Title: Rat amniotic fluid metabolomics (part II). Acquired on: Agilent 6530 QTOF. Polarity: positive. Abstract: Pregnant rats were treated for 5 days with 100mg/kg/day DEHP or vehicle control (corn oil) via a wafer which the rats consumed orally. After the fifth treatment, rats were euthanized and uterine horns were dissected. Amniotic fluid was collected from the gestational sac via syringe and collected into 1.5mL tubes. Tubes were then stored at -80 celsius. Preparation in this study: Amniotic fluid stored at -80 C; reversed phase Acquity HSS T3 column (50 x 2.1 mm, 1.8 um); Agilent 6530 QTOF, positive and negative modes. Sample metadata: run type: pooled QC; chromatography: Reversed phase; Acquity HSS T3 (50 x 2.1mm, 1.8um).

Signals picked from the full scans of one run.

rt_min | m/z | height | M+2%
0.84 | 177.087 | 2.0e4 | -
0.85 | 460.088 | 5.8e3 | -
0.86 | 55.054 | 1.4e4 | -
0.86 | 84.044 | 1.3e4 | -
0.86 | 192.034 | 5.1e3 | -
0.89 | 186.112 | 1.4e4 | -
0.89 | 247.095 | 4.2e3 | -
0.90 | 148.096 | 1.3e4 | -
0.90 | 346.010 | 7.8e3 | -
0.91 | 203.137 | 6.9e3 | -
0.91 | 139.050 | 6.7e3 | -
0.91 | 828.469 | 6.3e3 | -
0.91 | 156.076 | 4.8e3 | -
0.91 | 499.075 | 4.6e3 | -
0.91 | 348.070 | 4.0e3 | -
0.92 | 414.738 | 2.1e4 | -
0.92 | 131.084 | 6.5e3 | -
0.92 | 207.874 | 5.7e3 | -
0.93 | 175.118 | 7.3e3 | -
0.93 | 144.605 | 6.5e3 | -
0.94 | 288.203 | 2.4e4 | -
0.94 | 158.116 | 7.4e3 | -
0.94 | 204.062 | 5.7e3 | -
0.94 | 286.149 | 5.5e3 | -
0.94 | 84.079 | 5.0e3 | -
0.94 | 205.029 | 5.0e3 | -
0.94 | 219.019 | 7.3e3 | -
0.94 | 166.058 | 7.0e3 | -
0.94 | 252.984 | 5.6e3 | -
0.94 | 205.032 | 5.0e3 | -
0.94 | 523.073 | 4.9e3 | -
0.94 | 149.012 | 4.0e3 | -
0.95 | 187.071 | 9.0e3 | -
0.95 | 184.081 | 5.5e3 | -
0.95 | 297.015 | 4.5e3 | -
0.95 | 102.055 | 4.4e3 | -
0.95 | 123.044 | 3.9e3 | -
0.96 | 567.039 | 7.0e3 | -
0.96 | 147.073 | 4.9e3 | -
0.96 | 56.050 | 4.3e3 | -
